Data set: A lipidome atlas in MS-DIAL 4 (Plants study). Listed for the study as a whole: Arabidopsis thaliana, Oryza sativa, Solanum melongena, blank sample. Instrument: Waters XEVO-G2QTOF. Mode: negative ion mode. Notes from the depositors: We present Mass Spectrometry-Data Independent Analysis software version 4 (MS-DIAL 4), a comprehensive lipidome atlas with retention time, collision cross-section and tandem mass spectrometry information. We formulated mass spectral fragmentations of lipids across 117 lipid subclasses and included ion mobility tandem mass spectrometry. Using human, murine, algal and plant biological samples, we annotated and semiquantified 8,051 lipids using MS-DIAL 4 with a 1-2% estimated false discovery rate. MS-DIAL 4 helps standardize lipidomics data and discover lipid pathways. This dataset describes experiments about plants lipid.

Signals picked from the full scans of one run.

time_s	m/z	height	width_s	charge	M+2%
222	144.926	4.0e2	8	-	-
222	320.716	3.4e2	9	-	-
222	887.352	2.6e2	15	-	-
223	1563.021	5.1e2	8	-	-
223	159.978	3.8e2	14	-	-
225	938.587	4.1e2	10	-	-
226	787.538	7.1e2	7	-	-
226	148.051	2.7e2	17	-	-
226	142.883	2.4e2	25	-	-
230	781.509	4.5e2	10	-	-
232	698.481	7.0e2	8	-	-
234	445.371	3.3e2	14	-	-
236	848.544	4.5e2	12	-	-
236	771.523	4.3e2	8	-	-
242	759.516	5.7e2	17	-	-
244	776.540	6.4e2	8	-	-
244	144.886	3.1e2	9	-	-
244	110.038	2.5e2	17	-	-
244	785.516	2.4e2	11	-	-
246	231.932	4.0e2	16	-	-
246	688.488	4.6e2	5	-	-
246	864.561	4.2e2	8	-	-
246	1004.632	3.1e2	5	1	-
247	801.544	4.6e2	10	-	-
247	795.548	4.2e2	10	-	-
247	659.455	3.4e2	6	-	-
247	820.557	2.5e2	7	-	-
248	794.556	6.2e2	8	-	-
249	764.533	3.9e2	4	-	-
250	106.037	5.4e2	4	-	-
250	1551.101	3.1e2	4	-	-
250	773.540	6.3e2	8	-	-
250	740.566	4.0e2	6	-	-
250	871.574	3.4e2	11	-	-
250	107.025	2.6e2	22	-	-
250	661.481	2.4e2	5	-	-
251	774.545	7.0e2	3	-	-
251	699.497	3.4e2	8	-	-
253	782.500	2.9e2	9	-	-
254	786.531	4.5e2	17	-	-
254	1496.085	3.7e2	6	-	-
254	861.592	2.7e2	8	-	-
256	1055.616	5.4e2	8	-	-
256	862.575	5.0e2	8	-	-
256	949.586	3.7e2	11	-	-
256	1006.625	3.4e2	10	-	-
256	485.284	3.4e2	28	-	-
257	150.069	2.6e2	20	-	-
258	187.942	3.3e2	5	-	-
260	819.545	6.5e2	4	-	-
260	1003.632	3.3e2	13	-	-
260	134.896	2.6e2	10	-	-
260	984.505	6.0e2	6	-	-
260	142.883	4.6e2	7	-	-
260	124.050	3.4e2	7	-	-
260	245.948	2.5e2	9	-	-
261	854.593	6.9e2	9	-	-
261	867.564	5.9e2	5	-	-
261	855.611	5.8e2	4	-	-
261	647.452	5.4e2	4	-	-
261	693.452	2.7e2	7	-	-
261	917.618	2.4e2	6	-	-
262	857.617	6.5e2	5	-	-
262	768.548	4.8e2	4	-	-
263	856.533	4.0e2	6	-	-
263	827.555	2.9e2	3	-	-
264	851.602	5.2e2	7	-	-
265	807.600	6.4e2	7	-	-
267	144.924	3.2e2	13	-	-
269	985.511	3.0e2	9	-	-
270	996.510	7.1e2	7	-	-
270	1053.435	6.1e2	4	-	-
270	1017.535	5.0e2	7	1	-
270	1014.534	4.4e2	7	1	-
270	134.893	2.9e2	12	-	-
271	1006.517	5.2e2	5	-	-
271	1013.554	4.7e2	12	-	-
271	982.530	3.8e2	4	-	-
273	1007.534	4.0e2	11	-	-
276	867.568	6.4e2	7	-	-
276	1512.125	3.6e2	6	-	-
278	1011.531	7.0e2	8	1	-
278	821.574	5.6e2	7	-	-
278	695.470	5.2e2	4	-	-
278	134.037	3.3e2	14	-	-
278	137.009	2.6e2	19	-	-
278	872.577	2.5e2	7	-	-
278	226.900	2.4e2	8	-	-
278	159.976	4.8e2	4	-	-
278	123.057	3.5e2	7	-	-
278	914.623	2.8e2	5	-	-
279	898.591	4.8e2	5	-	-
279	840.512	3.8e2	5	-	-
279	144.881	4.8e2	12	-	-
279	124.051	4.4e2	14	-	-
279	231.932	3.0e2	7	-	-
279	859.605	2.7e2	5	-	-
279	122.035	2.6e2	9	-	-
279	838.596	5.9e2	1	1	-
279	136.050	3.2e2	2	-	-
279	899.566	3.1e2	8	-	-
279	694.453	3.1e2	9	-	-
279	670.445	2.6e2	3	-	-
279	110.037	2.5e2	6	-	-
280	803.562	6.3e2	4	-	-
280	960.615	6.2e2	2	-	-
280	839.587	4.8e2	2	-	-
280	649.465	4.7e2	4	-	-
280	659.492	4.4e2	4	-	-
280	1023.704	5.4e2	4	-	-
280	858.626	5.4e2	2	-	-
280	827.570	3.9e2	5	-	-
280	898.582	2.9e2	5	-	-
280	955.512	2.8e2	2	-	-
281	197.812	5.1e2	2	-	-
281	1003.669	4.4e2	2	1	-
281	931.573	4.0e2	2	-	-
281	976.698	3.8e2	2	-	-
281	848.581	3.7e2	4	-	-
281	1079.593	3.6e2	2	-	-
281	1017.635	3.3e2	2	-	-
281	904.526	3.0e2	9	-	-
281	834.620	2.5e2	2	-	-
281	933.509	4.3e2	3	-	-
281	106.041	3.0e2	22	-	-
281	1022.696	6.8e2	4	-	-
281	833.602	6.2e2	1	-	-
281	715.520	5.6e2	7	-	-
281	730.544	5.2e2	4	-	-
281	955.608	3.8e2	3	-	-
281	322.714	2.9e2	13	-	-
281	1022.710	6.9e2	5	-	-
281	671.464	5.4e2	12	-	-
281	257.820	4.1e2	3	-	-
281	968.516	3.7e2	2	-	-
281	821.566	3.0e2	2	-	-
282	934.512	5.1e2	3	-	-
282	107.027	3.1e2	4	-	-
282	842.608	2.4e2	2	-	-
282	931.594	4.8e2	4	-	-
282	798.606	4.7e2	5	-	-
282	771.581	4.6e2	2	-	-
282	805.575	4.4e2	2	-	-
282	669.456	4.3e2	3	-	-
282	515.289	4.2e2	1	-	-
283	916.563	6.8e2	4	1	-
283	853.528	6.0e2	4	-	-
283	696.505	4.3e2	3	-	-
283	694.446	3.7e2	3	-	-
283	763.608	4.7e2	5	-	-
283	599.515	3.9e2	1	-	-
283	598.518	3.5e2	3	-	-
283	231.933	3.2e2	2	-	-
283	1011.545	3.1e2	7	-	-
283	767.948	2.4e2	3	-	-
283	841.577	6.9e2	6	-	-
283	853.541	6.9e2	4	-	-
283	137.032	2.9e2	6	-	-
284	829.577	5.4e2	2	-	-
284	219.845	4.6e2	6	-	-
284	257.823	3.1e2	3	-	-
284	857.618	2.7e2	3	-	-
284	159.978	5.9e2	13	-	-
284	808.590	4.6e2	6	-	-
284	807.595	4.1e2	7	-	-
284	134.895	3.5e2	3	-	-
284	231.929	3.4e2	3	-	-
284	255.819	2.5e2	3	-	-
285	981.636	6.1e2	5	-	-
285	832.589	5.2e2	5	-	-
285	1275.893	2.6e2	3	-	-
285	930.600	6.1e2	5	-	-
285	991.534	2.8e2	5	-	-
286	844.614	5.2e2	3	-	-
286	971.517	4.6e2	4	-	-
286	960.684	4.3e2	3	-	-
286	965.525	3.9e2	5	1	-
286	794.569	3.7e2	2	-	-
286	989.532	3.6e2	4	-	-
286	956.528	5.6e2	2	-	-
286	687.557	5.1e2	2	-	-
286	943.491	4.4e2	5	-	-
286	1004.477	4.0e2	3	-	-
286	127.052	2.5e2	7	-	-
287	136.054	3.1e2	6	-	-
287	775.613	2.6e2	3	-	-
287	880.581	6.2e2	2	-	-
287	802.561	6.2e2	2	-	-
287	881.572	2.8e2	5	-	-
287	782.620	2.5e2	2	-	-
287	123.055	2.5e2	6	-	-
287	1021.510	2.5e2	3	-	-
288	817.560	5.7e2	7	-	-
288	669.446	5.4e2	5	-	-
288	990.531	3.9e2	5	-	-
288	187.943	3.4e2	12	-	-
288	847.609	3.1e2	4	-	-
288	941.486	5.9e2	2	-	-
288	741.544	4.2e2	5	-	-
288	439.417	3.5e2	2	-	-
